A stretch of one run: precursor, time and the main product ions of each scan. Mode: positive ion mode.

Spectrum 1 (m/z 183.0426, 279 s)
	86.063=47
	129.025=20
	148.040=22
	155.058=75
	157.073=24
	164.005=45
	164.054=22
	165.041=48
	168.986=50
	183.042=100

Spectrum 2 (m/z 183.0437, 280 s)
	76.975=42
	86.067=55
	122.010=38
	154.081=41
	155.060=44
	164.007=100
	165.010=53
	166.023=50
	170.991=38
	174.905=45

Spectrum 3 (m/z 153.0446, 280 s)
	89.998=6
	110.018=6
	119.011=6
	123.041=5
	125.027=12
	126.061=6
	130.988=6
	134.006=6
	135.039=18
	153.044=100

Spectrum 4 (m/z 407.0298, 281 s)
	134.927=9
	134.946=7
	211.065=17
	222.987=5
	262.041=7
	300.974=6
	323.994=5
	355.742=6
	384.979=6
	407.030=100

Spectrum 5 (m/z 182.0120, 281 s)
	95.048=8
	96.031=8
	124.015=11
	138.029=9
	139.027=7
	153.080=24
	154.056=7
	155.059=29
	164.010=8
	182.012=100

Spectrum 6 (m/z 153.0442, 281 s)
	108.003=9
	109.011=7
	123.047=9
	126.978=9
	129.981=11
	133.873=9
	134.016=10
	135.033=9
	146.924=11
	153.044=100

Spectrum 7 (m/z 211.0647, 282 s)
	86.063=17
	98.022=12
	138.075=4
	154.016=3
	155.026=2
	155.096=5
	183.082=8
	189.018=2
	194.042=2
	211.065=100

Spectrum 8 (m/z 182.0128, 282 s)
	97.038=7
	112.011=7
	127.074=12
	138.033=9
	140.013=10
	140.897=10
	153.082=18
	155.062=14
	165.045=8
	182.011=100

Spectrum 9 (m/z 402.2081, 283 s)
	85.031=2
	85.066=2
	86.068=3
	197.045=2
	283.157=100
	284.162=24
	301.053=2
	305.992=2
	374.875=2
	402.208=92

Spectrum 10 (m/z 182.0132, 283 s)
	113.018=7
	114.002=9
	115.002=8
	121.021=11
	129.054=8
	140.019=11
	155.055=16
	156.099=9
	163.984=7
	182.013=100

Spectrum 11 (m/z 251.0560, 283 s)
	110.029=42
	165.998=5
	167.057=4
	168.008=3
	178.070=5
	223.075=10
	234.040=7
	245.017=4
	245.039=3
	251.056=100

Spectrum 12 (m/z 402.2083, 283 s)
	85.071=4
	232.039=2
	238.013=2
	283.093=2
	283.158=100
	284.160=20
	285.163=5
	333.182=2
	344.094=3
	402.208=69

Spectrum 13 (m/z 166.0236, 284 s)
	84.925=17
	97.973=6
	120.035=100
	121.038=8
	121.055=7
	125.935=7
	133.029=6
	135.042=7
	137.057=7
	163.005=7

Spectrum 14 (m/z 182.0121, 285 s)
	84.049=12
	126.031=14
	127.076=18
	133.024=12
	138.020=17
	153.084=26
	155.058=39
	164.013=21
	165.037=14
	182.011=100

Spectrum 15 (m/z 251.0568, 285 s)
	110.029=29
	112.015=7
	137.998=8
	178.066=10
	204.038=11
	208.969=9
	229.985=7
	232.055=8
	234.034=8
	251.059=100

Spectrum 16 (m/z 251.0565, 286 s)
	110.027=23
	141.050=12
	185.022=11
	208.859=16
	211.065=22
	223.073=13
	225.073=12
	234.039=14
	241.037=13
	251.056=100

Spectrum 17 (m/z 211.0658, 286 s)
	86.063=29
	98.024=12
	114.047=8
	137.053=3
	138.078=6
	154.015=10
	155.024=4
	183.081=12
	194.042=3
	211.066=100

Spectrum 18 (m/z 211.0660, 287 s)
	86.063=13
	98.024=4
	114.050=3
	127.038=3
	138.078=3
	153.010=3
	154.016=7
	183.082=9
	185.097=2
	211.066=100

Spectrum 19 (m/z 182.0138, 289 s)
	86.061=8
	111.035=9
	118.022=8
	126.028=8
	153.081=30
	155.058=21
	158.950=12
	160.970=9
	166.030=9
	182.012=100

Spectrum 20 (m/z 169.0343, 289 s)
	84.928=10
	85.932=7
	97.028=6
	98.023=8
	114.978=6
	116.983=7
	119.980=8
	137.006=8
	150.062=6
	169.034=100

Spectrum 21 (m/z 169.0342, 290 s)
	86.930=8
	97.040=8
	113.069=11
	132.985=15
	139.030=11
	141.049=15
	145.004=9
	146.996=9
	167.009=13
	169.036=100

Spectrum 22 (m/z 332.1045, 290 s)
	91.019=12
	104.013=55
	132.982=43
	150.004=100
	168.029=9
	183.099=13
	243.049=9
	284.116=9
	285.117=9
	306.955=14

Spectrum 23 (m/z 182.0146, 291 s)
	80.021=12
	86.059=13
	97.039=19
	140.065=14
	153.075=16
	155.060=18
	163.033=13
	164.013=16
	168.992=24
	182.017=100

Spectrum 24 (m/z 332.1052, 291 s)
	96.052=20
	104.013=69
	132.981=22
	149.004=19
	150.004=100
	151.006=16
	166.031=24
	183.108=25
	303.014=15
	324.978=15

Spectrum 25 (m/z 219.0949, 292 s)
	103.013=9
	110.029=8
	119.036=15
	131.993=12
	148.955=8
	173.040=11
	175.024=17
	203.078=8
	214.940=11
	219.094=100

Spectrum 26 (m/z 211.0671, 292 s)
	86.063=10
	98.023=10
	114.049=4
	120.986=1
	138.080=2
	154.019=3
	168.084=2
	183.083=6
	184.085=1
	211.067=100

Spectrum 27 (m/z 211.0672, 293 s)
	86.065=14
	98.025=9
	114.049=10
	138.075=3
	153.010=4
	154.018=12
	155.100=4
	183.079=8
	194.047=3
	211.067=100

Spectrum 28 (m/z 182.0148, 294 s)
	123.044=15
	135.046=11
	140.023=14
	153.049=10
	153.083=35
	155.061=20
	163.014=9
	164.009=13
	168.996=16
	182.016=100

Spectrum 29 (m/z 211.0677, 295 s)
	84.052=1
	86.064=19
	98.023=5
	114.050=4
	138.083=5
	153.014=2
	154.017=3
	156.024=1
	183.085=4
	211.068=100

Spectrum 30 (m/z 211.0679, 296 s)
	86.064=12
	98.022=5
	110.013=1
	111.988=2
	115.052=2
	138.077=4
	154.016=7
	169.038=2
	183.082=10
	211.068=100

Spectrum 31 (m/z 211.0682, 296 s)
	86.064=19
	98.024=8
	110.021=3
	114.050=3
	138.078=5
	154.019=11
	155.099=3
	183.084=6
	184.086=3
	211.069=100

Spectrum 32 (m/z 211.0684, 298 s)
	86.065=23
	98.025=3
	114.053=4
	138.079=2
	154.016=3
	155.100=3
	166.064=2
	183.083=5
	184.086=2
	211.068=100

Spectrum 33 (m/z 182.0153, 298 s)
	106.988=17
	120.026=12
	125.027=17
	127.031=11
	138.031=11
	139.012=14
	155.062=14
	156.941=12
	179.995=14
	182.015=100

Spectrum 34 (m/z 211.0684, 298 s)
	86.065=21
	98.024=8
	114.049=4
	138.075=5
	154.019=5
	180.019=2
	183.083=10
	195.050=2
	205.945=1
	211.069=100

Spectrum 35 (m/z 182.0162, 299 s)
	110.031=19
	127.076=19
	135.045=15
	138.012=12
	140.021=16
	153.084=40
	159.916=13
	164.013=19
	165.014=20
	182.016=100

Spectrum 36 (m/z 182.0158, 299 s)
	109.038=11
	111.048=12
	124.069=10
	140.018=11
	149.983=12
	155.063=16
	155.917=10
	164.015=14
	165.043=16
	182.015=100

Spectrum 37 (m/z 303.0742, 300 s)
	120.973=22
	152.929=24
	170.951=74
	180.942=14
	203.012=23
	221.027=14
	222.021=15
	237.012=27
	271.001=14
	303.072=100

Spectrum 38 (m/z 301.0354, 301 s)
	79.025=7
	117.019=6
	120.037=5
	170.935=6
	189.921=7
	240.152=7
	244.990=9
	261.028=5
	281.015=6
	301.035=100

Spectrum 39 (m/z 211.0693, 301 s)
	86.065=21
	98.024=4
	111.043=2
	114.049=3
	138.076=3
	154.017=5
	155.025=3
	155.102=2
	183.087=8
	211.069=100

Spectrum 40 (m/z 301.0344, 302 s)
	110.031=5
	128.942=7
	135.068=5
	203.978=5
	212.036=5
	228.991=5
	233.036=6
	244.991=5
	260.941=5
	301.036=100

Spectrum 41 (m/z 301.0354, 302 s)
	136.018=15
	148.961=8
	189.015=9
	206.124=10
	218.944=9
	244.989=9
	249.025=8
	257.856=7
	261.035=7
	301.038=100

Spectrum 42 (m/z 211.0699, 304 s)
	86.066=19
	98.025=10
	114.051=4
	120.987=2
	132.903=2
	138.080=13
	139.083=3
	154.019=12
	183.081=4
	211.071=100

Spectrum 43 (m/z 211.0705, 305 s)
	86.065=11
	98.025=8
	114.051=3
	125.027=1
	138.081=3
	152.982=1
	154.019=4
	155.098=2
	183.084=7
	211.071=100

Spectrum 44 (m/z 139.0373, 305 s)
	97.035=4
	109.038=8
	110.039=3
	111.055=6
	116.930=3
	121.033=13
	123.007=3
	139.037=100

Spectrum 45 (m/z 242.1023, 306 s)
	84.049=15
	86.066=15
	113.069=13
	120.043=14
	141.052=22
	169.037=11
	197.097=11
	225.080=93
	226.085=11
	242.103=100

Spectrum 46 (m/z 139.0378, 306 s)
	109.037=18
	116.929=8
	121.032=35
	139.037=100

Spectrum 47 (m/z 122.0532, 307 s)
	95.012=7
	105.032=100
	106.035=9
	116.959=5

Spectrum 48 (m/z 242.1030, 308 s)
	83.055=15
	84.051=21
	96.047=11
	112.035=15
	141.054=14
	181.032=11
	197.098=12
	225.080=67
	226.081=12
	242.101=100

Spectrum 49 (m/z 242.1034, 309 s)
	84.054=16
	113.065=20
	141.053=48
	197.059=20
	197.089=18
	217.058=13
	225.085=69
	226.085=18
	238.984=14
	242.103=100

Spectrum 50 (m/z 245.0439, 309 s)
	98.025=18
	103.012=11
	120.038=100
	121.041=11
	124.044=15
	134.064=13
	159.061=10
	197.055=11
	201.046=14
	245.045=86

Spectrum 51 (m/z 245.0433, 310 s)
	120.036=22
	124.046=11
	133.032=14
	154.021=16
	181.032=10
	199.036=10
	200.876=11
	220.775=10
	226.101=12
	245.047=100

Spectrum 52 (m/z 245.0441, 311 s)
	84.052=11
	98.026=14
	120.033=25
	125.029=12
	155.026=15
	181.030=15
	221.075=14
	230.020=12
	231.927=12
	245.044=100

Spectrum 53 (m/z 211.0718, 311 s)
	86.066=15
	87.073=2
	98.026=6
	114.051=5
	138.078=4
	140.090=2
	154.019=3
	183.088=6
	194.052=2
	211.072=100

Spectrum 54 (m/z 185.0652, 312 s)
	86.065=44
	116.932=17
	123.990=13
	140.061=18
	141.059=13
	148.022=15
	157.081=18
	161.908=19
	161.954=13
	185.066=100

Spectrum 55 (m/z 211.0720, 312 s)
	86.066=14
	98.025=11
	114.049=1
	136.066=2
	138.079=5
	154.020=8
	155.126=1
	183.085=8
	184.101=1
	211.072=100

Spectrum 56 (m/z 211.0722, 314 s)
	86.065=16
	89.987=3
	98.026=13
	114.052=6
	138.080=4
	154.019=3
	155.102=3
	183.085=7
	189.895=3
	211.073=100

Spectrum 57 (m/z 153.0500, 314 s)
	110.021=6
	120.027=3
	123.052=10
	128.979=4
	130.990=9
	135.047=20
	135.971=6
	136.052=6
	138.031=4
	153.049=100

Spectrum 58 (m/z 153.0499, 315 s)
	83.029=8
	107.030=11
	109.034=8
	111.016=9
	112.070=10
	123.047=23
	130.995=9
	135.045=25
	150.039=8
	153.050=100

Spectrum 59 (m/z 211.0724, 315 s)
	86.065=19
	97.031=1
	98.026=11
	114.053=2
	138.081=7
	154.023=3
	183.085=11
	187.021=1
	196.016=2
	211.073=100

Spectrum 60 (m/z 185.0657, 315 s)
	114.053=14
	114.918=22
	117.940=17
	129.023=28
	140.060=40
	154.015=17
	156.076=15
	162.990=17
	176.017=19
	185.062=100

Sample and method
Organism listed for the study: Escherichia coli
Instrument: maXis 4G
Material: culture supernatant
Extract: solid-phase extraction, methanol eluate
Medium: tryptic soy broth
Title: AMG Bloom Attack
Repository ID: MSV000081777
